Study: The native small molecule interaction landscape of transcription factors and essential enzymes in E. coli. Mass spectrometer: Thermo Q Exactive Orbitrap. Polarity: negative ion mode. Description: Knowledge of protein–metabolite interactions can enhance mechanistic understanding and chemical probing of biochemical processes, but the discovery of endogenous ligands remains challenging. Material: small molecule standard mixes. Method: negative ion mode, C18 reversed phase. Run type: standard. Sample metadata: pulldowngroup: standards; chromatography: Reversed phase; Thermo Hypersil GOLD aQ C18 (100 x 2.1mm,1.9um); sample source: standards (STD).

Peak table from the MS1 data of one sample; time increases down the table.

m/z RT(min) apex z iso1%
288.936 0.44 8.7e6 1 15
272.959 0.44 4.3e6 1 27
418.894 0.44 3.2e6 1 18
197.045 0.44 3.1e6 1 9
158.977 0.44 2.8e6 1 3
402.916 0.44 1.3e6 1 30
260.008 0.44 1.0e6 1 8
244.963 0.44 9.5e5 1 24
389.966 0.44 7.5e5 1 9
327.003 0.44 6.5e5 1 13
373.989 0.44 6.4e5 1 18
328.914 0.44 4.9e5 - -
648.799 0.44 4.9e5 1 24
374.921 0.44 4.7e5 1 29
198.955 0.44 3.8e5 - -
312.936 0.44 3.5e5 1 15
159.978 0.44 3.5e5 1 17
632.821 0.44 3.4e5 1 45
327.983 0.44 3.3e5 1 18
358.011 0.44 3.1e5 1 31
456.961 0.44 2.9e5 - -
458.872 0.44 2.5e5 1 15
338.969 0.44 2.4e5 - -
406.893 0.44 2.2e5 - -
442.894 0.44 2.1e5 1 25
322.941 0.44 2.0e5 1 32
258.979 0.44 2.0e5 - -
519.924 0.44 2.0e5 - -
292.929 0.44 1.9e5 - -
522.852 0.44 1.7e5 - -
502.863 0.44 1.7e5 - -
294.946 0.44 1.7e5 1 30
503.946 0.44 1.7e5 - -
373.971 0.44 1.6e5 - -
387.951 0.44 1.6e5 - -
394.978 0.44 1.5e5 1 26
265.020 0.44 1.5e5 - -
410.955 0.44 1.4e5 - -
457.941 0.44 1.4e5 - -
616.843 0.44 1.3e5 1 42
